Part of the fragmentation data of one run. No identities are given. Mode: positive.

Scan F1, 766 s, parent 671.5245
263.1621	4
307.1890	2
319.2279	3
320.2260	2
347.2583	4
364.2543	3
667.4937	3
668.4941	6
669.5098	58
671.5229	100

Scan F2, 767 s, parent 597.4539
117.0695	5
247.1712	5
318.2234	6
328.3208	6
347.2654	4
559.4750	6
594.5229	7
595.4340	18
595.4847	6
597.4500	100

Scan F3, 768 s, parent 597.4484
189.1242	3
205.1225	4
277.2206	4
290.1874	6
477.3976	3
559.4744	5
594.5069	5
595.4354	25
595.5037	5
597.4481	100

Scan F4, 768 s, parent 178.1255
119.0479	6
136.0809	9
137.1078	6
147.0810	7
160.0783	9
178.1226	100

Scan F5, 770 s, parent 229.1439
95.0435	5
135.9752	4
149.0699	13
229.1436	100

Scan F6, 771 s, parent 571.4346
191.1035	4
282.2798	14
290.1863	4
300.2911	8
314.2773	6
554.5209	11
555.5122	7
568.5671	12
569.4247	55
571.4334	100

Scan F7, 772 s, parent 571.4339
121.1038	3
133.1018	3
264.2708	3
282.2859	6
535.4828	3
554.4285	3
554.5225	3
569.4174	21
569.5680	4
571.4368	100

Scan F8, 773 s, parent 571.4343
264.2715	2
265.2506	3
282.2820	3
289.1809	2
312.3261	3
554.5070	3
555.5269	4
568.5762	3
569.4189	21
571.4337	100

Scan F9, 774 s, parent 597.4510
83.0850	3
191.1066	11
219.1077	3
286.2530	3
290.1845	4
348.2685	3
594.5189	3
595.4327	7
595.5192	4
597.4474	100

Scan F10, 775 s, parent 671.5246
207.1410	1
247.1677	1
263.1632	2
264.1693	3
307.1894	3
347.2581	4
364.2636	3
668.5023	3
669.5096	30
671.5225	100

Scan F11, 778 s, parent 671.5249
207.1361	1
263.1662	4
264.1731	1
277.2136	2
347.2576	4
364.2598	3
668.4905	2
669.4350	2
669.5104	32
671.5253	100

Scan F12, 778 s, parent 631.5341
109.1010	9
264.2715	8
517.4237	17
525.4678	9
611.5150	11
613.5254	16
628.5065	72
629.4259	10
629.5143	100
631.5299	61

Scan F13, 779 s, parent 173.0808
100.0763	9
130.0625	36
146.0579	5
173.0817	100

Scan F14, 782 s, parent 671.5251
207.1397	2
234.1603	2
251.2023	2
263.1629	6
347.2538	3
364.2577	3
667.5101	2
668.5044	3
669.5060	32
671.5227	100

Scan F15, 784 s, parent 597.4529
119.0546	4
125.0984	5
191.1026	5
219.1029	4
235.2062	4
245.2299	4
247.1336	4
594.5198	8
595.4382	5
597.4512	100

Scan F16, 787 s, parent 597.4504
131.0907	8
175.1519	10
177.0895	7
190.1337	6
289.2229	5
555.4454	5
594.5178	10
595.4348	7
595.4918	14
597.4523	100

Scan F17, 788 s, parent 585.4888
79.0516	9
119.0876	10
177.1681	6
264.2700	13
333.2805	7
571.5155	9
582.4578	8
582.5417	9
583.4700	15
585.4841	100

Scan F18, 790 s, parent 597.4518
83.0857	7
151.0910	5
176.7957	5
205.0832	6
219.1101	13
289.2169	8
513.3989	5
577.4843	7
595.5253	8
597.4554	100

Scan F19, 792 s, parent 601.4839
95.0867	10
125.0949	10
491.4177	12
585.4880	11
587.5014	23
598.4547	41
598.5258	15
599.4080	11
599.4664	47
601.4777	100

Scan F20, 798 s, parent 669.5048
192.1146	3
220.0486	4
264.2720	5
648.0524	3
649.5332	4
649.5770	4
650.6465	4
667.4855	8
667.5544	7
669.5049	100

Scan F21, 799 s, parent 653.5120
263.2411	4
308.2570	7
319.2159	5
346.2500	6
358.2440	6
419.3652	4
637.5124	8
650.4871	5
651.4969	24
653.5133	100

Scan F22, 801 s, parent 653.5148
95.0860	5
208.1468	5
275.1661	5
308.2572	4
347.2586	6
632.5353	4
637.5273	5
650.4933	8
651.4990	22
653.5137	100

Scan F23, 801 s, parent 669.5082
123.1179	6
275.1733	4
282.2935	3
300.2984	3
307.2692	4
309.2758	4
371.0944	4
666.5247	5
667.5005	10
669.5106	100

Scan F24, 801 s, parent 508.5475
151.1565	5
214.2179	3
251.2589	3
258.2810	4
264.2701	6
391.9827	3
490.4574	3
505.4267	5
506.5347	3
508.5468	100

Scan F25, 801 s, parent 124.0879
107.0636	3
124.0886	100

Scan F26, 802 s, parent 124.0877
107.0619	3
124.0879	100

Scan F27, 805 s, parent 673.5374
97.1023	1
263.1644	1
347.2519	1
362.2607	1
465.3632	1
669.5123	2
670.5067	24
671.4218	1
671.5200	27
673.5362	100

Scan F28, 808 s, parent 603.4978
133.1024	7
172.1123	5
279.2355	8
405.3775	6
520.1519	5
587.4958	10
589.5140	7
600.4647	20
601.4800	40
603.4975	100

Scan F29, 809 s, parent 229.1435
145.9454	10
149.0722	7
174.0754	4
229.1443	100

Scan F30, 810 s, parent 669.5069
275.1583	4
362.2346	4
604.5499	4
605.5525	4
615.5278	4
667.4222	4
667.4900	13
667.5224	12
667.5744	4
669.5063	100

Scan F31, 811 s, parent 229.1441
148.0966	8
150.0663	7
160.1319	6
163.9652	5
181.9727	6
186.9827	6
229.1435	100

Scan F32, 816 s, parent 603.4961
125.1021	12
133.1035	12
293.2554	8
461.4102	7
585.4766	9
587.5005	26
600.4686	28
600.5380	12
601.4810	63
603.4960	100

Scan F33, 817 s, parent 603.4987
97.0991	8
307.2531	10
571.5076	8
587.5107	11
600.4643	29
600.4970	18
600.5538	14
601.4766	60
601.5712	10
603.4966	100

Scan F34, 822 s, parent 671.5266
102.1353	8
243.2118	9
631.4444	8
632.4614	9
653.5379	7
668.4905	16
668.5580	10
669.4196	8
669.5125	81
671.5240	100

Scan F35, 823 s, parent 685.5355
101.0742	13
168.0356	6
236.1364	6
263.1607	7
325.2541	6
494.3139	8
647.4677	7
682.5046	5
683.5217	30
685.5339	100

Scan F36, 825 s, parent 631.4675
267.1317	18
307.2599	15
324.2090	28
560.5101	10
614.5087	10
615.5374	8
628.5023	38
629.4340	9
629.5136	100
631.4669	86

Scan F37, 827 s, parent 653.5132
190.1338	1
234.1586	1
247.1669	3
248.1742	1
259.2062	1
307.2605	2
344.2322	4
346.2502	7
651.4972	23
653.5120	100

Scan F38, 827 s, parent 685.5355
101.0717	7
121.0980	4
215.0350	4
265.2537	4
573.5184	5
585.4618	5
682.5112	8
683.5192	10
683.6133	5
685.5374	100

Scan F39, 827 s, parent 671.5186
109.1037	5
163.1479	5
361.1993	5
632.3993	6
668.4823	13
668.5294	7
669.3657	8
669.4188	13
669.5065	85
671.5254	100

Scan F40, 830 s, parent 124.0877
123.0565	3
123.0894	8
123.9655	3
124.0412	24
124.0881	100

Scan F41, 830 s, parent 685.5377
129.0774	3
129.0924	3
219.1439	3
305.3040	4
313.1198	3
545.4268	5
559.5084	3
653.5051	3
683.5215	16
685.5352	100

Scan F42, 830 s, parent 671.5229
85.0272	6
134.1165	6
377.1941	6
625.2401	6
632.4782	13
668.5002	8
668.6863	6
669.4167	16
669.5065	78
671.5259	100

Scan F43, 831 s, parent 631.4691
241.0761	6
267.1347	8
324.2056	35
517.4266	6
613.5232	15
615.5364	11
628.4970	45
629.4501	11
629.5098	100
631.4658	96

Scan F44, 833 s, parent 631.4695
99.0799	13
267.1353	11
307.2637	9
324.2047	30
417.3755	8
517.4269	15
613.5171	8
628.4968	51
629.5104	100
631.4672	83

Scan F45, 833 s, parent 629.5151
267.1354	6
324.2093	12
346.2601	5
509.3803	5
613.5270	7
615.5393	9
626.5872	11
627.4245	11
627.4990	100
629.5184	85

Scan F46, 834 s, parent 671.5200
101.0615	6
132.1019	6
262.2570	5
337.2559	5
343.2590	5
631.4633	6
669.4237	7
669.5085	44
669.6614	5
671.5223	100

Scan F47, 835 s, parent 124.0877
84.0545	2
124.0876	100

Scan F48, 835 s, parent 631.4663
95.0850	6
267.1365	12
307.2669	6
325.2100	8
517.4228	10
587.5045	6
613.5226	13
628.4978	48
629.5128	100
631.4647	81

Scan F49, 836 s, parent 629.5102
174.0674	7
266.2862	9
267.1405	10
324.1966	8
439.3597	7
613.5261	8
626.4469	7
626.5851	9
627.4943	100
629.5148	79

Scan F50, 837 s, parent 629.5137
97.1017	11
135.1165	7
195.8040	7
267.1359	9
626.4954	7
626.5934	21
627.4937	90
627.5708	10
627.6070	11
629.5128	100

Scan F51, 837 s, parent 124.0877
123.0429	1
123.0918	13
123.9664	3
124.0399	19
124.0878	100

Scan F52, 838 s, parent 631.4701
215.1910	7
267.1352	15
307.2613	9
324.2090	10
325.2101	8
471.3906	8
615.5173	7
628.4961	40
629.5142	100
631.4682	83

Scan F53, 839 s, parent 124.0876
108.0656	3
124.0875	100

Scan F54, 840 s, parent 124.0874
83.0606	5
124.0877	100

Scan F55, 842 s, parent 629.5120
266.2874	20
324.2093	9
417.3119	7
418.3749	9
613.5179	7
614.5237	7
626.5865	33
627.4985	93
627.5832	14
629.5114	100

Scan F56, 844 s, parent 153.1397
112.0890	7
153.1392	100

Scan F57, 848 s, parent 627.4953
266.2930	7
297.2604	14
324.2044	10
417.3830	9
585.4905	10
608.5887	7
624.6287	8
625.3822	16
625.4408	11
627.4923	100

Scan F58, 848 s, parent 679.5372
165.1334	5
333.2736	6
346.2411	5
372.2669	7
676.4276	5
676.5411	5
676.5811	6
677.5023	33
677.5906	6
679.5426	100

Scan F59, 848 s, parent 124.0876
83.0575	5
124.0877	100

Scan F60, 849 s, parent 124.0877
123.0933	11
123.9620	4
124.0387	31
124.0880	100

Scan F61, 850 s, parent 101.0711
83.0523	11
101.0702	100

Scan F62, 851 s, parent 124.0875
80.0502	2
124.0876	100

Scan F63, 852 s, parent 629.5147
119.0877	10
266.2908	9
307.2634	11
417.3793	10
567.4868	9
626.4697	21
626.5953	29
627.4938	65
627.5968	9
629.5092	100

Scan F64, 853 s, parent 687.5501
281.1938	5
380.1259	4
443.3952	5
547.4326	4
639.3754	4
684.5364	10
685.5382	66
685.5933	9
685.6902	6
687.5518	100

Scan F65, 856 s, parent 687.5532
251.1616	3
525.8373	3
600.5201	3
617.5161	4
667.4011	3
681.9253	3
683.4912	3
684.5605	11
685.5368	29
687.5544	100

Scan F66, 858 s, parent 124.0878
84.0435	2
124.0876	100

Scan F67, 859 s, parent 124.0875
83.0595	2
124.0872	100

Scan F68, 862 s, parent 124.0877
123.0920	16
124.0385	14
124.0594	3
124.0880	100
124.1365	2

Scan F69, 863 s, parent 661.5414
263.1657	6
264.1621	4
349.2742	3
421.3697	4
573.5257	4
657.5439	6
658.5457	49
659.5347	16
659.6129	4
661.5389	100

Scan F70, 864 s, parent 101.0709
100.0757	10
100.9448	5
101.0712	100

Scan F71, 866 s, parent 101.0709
100.0768	22
100.1079	5
101.0714	100

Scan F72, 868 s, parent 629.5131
99.0787	12
175.1494	7
203.0994	9
227.1012	9
333.2451	8
345.2369	8
356.2264	13
626.5844	12
627.4887	28
629.5132	100

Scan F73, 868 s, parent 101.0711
101.0713	100
101.1100	6

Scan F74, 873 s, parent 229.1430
102.0941	13
136.0858	6
145.9570	8
149.0783	9
159.0908	8
159.9691	5
171.1782	7
229.1403	100

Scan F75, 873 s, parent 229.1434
90.9739	14
118.9639	20
142.9902	22
147.1202	17
163.9683	13
174.0933	13
181.9709	14
189.1171	8
229.1437	100

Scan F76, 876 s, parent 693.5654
215.1605	2
235.1354	2
247.8320	2
353.2606	2
655.5189	2
690.5655	7
690.7913	2
691.5210	2
691.7909	2
693.5642	100

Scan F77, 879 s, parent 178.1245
119.0513	6
137.1093	4
178.1265	100

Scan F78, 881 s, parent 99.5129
79.0017	10
88.0033	40
93.0052	6
97.0107	100
98.0057	21

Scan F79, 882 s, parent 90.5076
78.1142	15
86.0209	14
87.0045	91
87.8866	15
88.0044	100
89.0020	24

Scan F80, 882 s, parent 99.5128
83.9982	5
87.0057	39
88.0047	30
91.0105	4
92.9494	9
94.9421	4
96.0097	33
97.0104	100
97.0625	5
98.0074	34

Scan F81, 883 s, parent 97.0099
85.0028	17
85.9929	21
87.0039	100
97.0071	8

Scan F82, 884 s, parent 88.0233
77.9994	33
78.9989	35
86.0069	100

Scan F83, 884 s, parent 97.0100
77.9986	20
82.9971	12
87.0037	100
95.0098	14
95.0233	13
97.0073	14

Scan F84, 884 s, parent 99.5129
77.9956	4
78.9999	13
87.0048	61
88.0045	30
88.0226	5
92.9518	9
93.0040	5
96.0093	35
97.0099	100
98.0074	17

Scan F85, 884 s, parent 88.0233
77.9959	94
83.9828	58
85.0184	85
86.0056	100

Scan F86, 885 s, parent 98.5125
74.9345	8
76.9988	10
77.9967	10
84.9979	11
87.0047	100
95.0108	11
95.0519	8
96.0090	82
96.1049	11
97.0093	79

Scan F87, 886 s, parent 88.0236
78.0021	100
86.0070	95

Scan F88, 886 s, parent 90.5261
77.9970	6
79.0181	22
82.0122	8
87.0048	100
88.0068	17
88.0232	53

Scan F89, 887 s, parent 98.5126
77.9997	12
87.0054	57
88.0069	15
88.0223	11
90.0094	13
95.0138	10
95.0300	23
96.0083	54
97.0091	100

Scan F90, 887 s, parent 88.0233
82.9956	52
86.0028	42
86.5038	100

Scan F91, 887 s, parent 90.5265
79.0169	19
82.0122	4
87.0043	100
88.0063	12
88.0232	18

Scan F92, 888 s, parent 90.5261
79.0242	9
87.0046	100
88.0042	15
88.0237	28
89.0033	4

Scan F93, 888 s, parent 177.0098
84.9619	17
112.9962	16
122.0123	9
131.0056	42
131.9781	9
149.0110	100
158.9654	11
159.0095	10
167.0247	72
177.0083	74

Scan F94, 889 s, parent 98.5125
74.9369	7
77.9970	36
86.0100	16
87.0044	96
88.0031	9
88.0208	7
90.9467	7
95.0109	8
96.0101	100
97.0074	6

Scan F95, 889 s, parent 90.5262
77.9987	8
87.0040	100
88.0057	5

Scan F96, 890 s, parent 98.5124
87.0043	81
87.0628	3
88.9541	5
90.9472	6
95.0129	4
96.0097	100
96.0401	4
97.0104	9

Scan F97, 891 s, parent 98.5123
77.9984	7
79.0179	3
86.0077	5
87.0042	100
90.9474	14
95.0125	4
96.0089	57
97.0096	6

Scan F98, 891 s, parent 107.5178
75.0094	14
84.0162	46
86.0059	32
93.0200	100
95.0121	20
95.0317	9
96.0110	17
97.9580	11
104.0375	10
105.1251	9

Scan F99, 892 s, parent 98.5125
77.9995	5
87.0038	85
90.9483	10
95.0111	7
96.0092	100

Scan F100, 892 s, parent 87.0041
77.0019	42
84.0169	100
85.0048	32

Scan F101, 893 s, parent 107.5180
74.9992	10
77.0002	13
84.0166	65
86.0058	49
86.0422	12
87.0034	12
93.0210	100
95.0121	100
102.0236	11
104.0165	13

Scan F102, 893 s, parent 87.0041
77.0015	14
82.9780	11
84.0138	100
87.0057	57

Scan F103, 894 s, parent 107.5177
77.0015	13
84.0110	7
86.0057	66
93.0204	100
95.0119	44
96.0053	7
97.0170	6
97.9514	8
102.0266	15
104.0171	6

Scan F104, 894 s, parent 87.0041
77.0016	29
80.0101	28
82.0422	20
84.0159	88
84.1004	20
87.0046	100

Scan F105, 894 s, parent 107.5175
84.0151	31
86.0058	33
87.1005	8
88.9510	12
93.0201	100
95.0121	33
96.0084	7
102.0243	9
104.0200	13
105.0213	9

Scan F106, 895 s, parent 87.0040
74.9929	28
75.0077	66
76.9985	13
77.9978	20
82.9794	16
84.0138	22
87.0047	100

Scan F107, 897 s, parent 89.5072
77.9985	11
86.0056	6
87.0047	100

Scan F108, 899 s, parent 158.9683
90.9485	20
97.9681	90
106.9938	21
113.9651	100
115.9802	18
131.9794	21
132.9744	18
134.9975	17
136.9561	32
153.9584	17

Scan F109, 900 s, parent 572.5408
175.9895	17
230.9393	15
321.9595	20
360.1164	20
526.4359	18
526.5098	100
528.1406	17
535.5266	20
539.4966	18
572.5347	16

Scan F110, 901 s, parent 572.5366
112.9948	13
282.9206	10
386.1026	10
425.0465	10
526.5068	100
526.9965	17
532.1330	10
539.1695	16
540.5098	16
542.5032	10

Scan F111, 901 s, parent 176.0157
90.9473	20
111.0201	13
131.0015	38
135.9480	18
137.0171	15
141.9577	25
149.0125	100
151.9392	20
155.9868	14
167.0241	51

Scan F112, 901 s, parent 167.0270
84.9585	100
97.9668	9
102.9712	12
105.0038	11
113.9650	12
141.9484	9
142.9724	12
143.9991	12
165.1136	11
165.1475	9

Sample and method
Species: Mus musculus
Instrument: maXis
Run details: genotype: Cd8a knockout; extract: ethanol-water (9:1); method: reverse phase C18, ESI positive, maXis Impact HD; health: obese, CD8KO; material: feces; time: 6 months; antibiotics: none; treatment: high-fat diet; strain: C57Bl/6
Data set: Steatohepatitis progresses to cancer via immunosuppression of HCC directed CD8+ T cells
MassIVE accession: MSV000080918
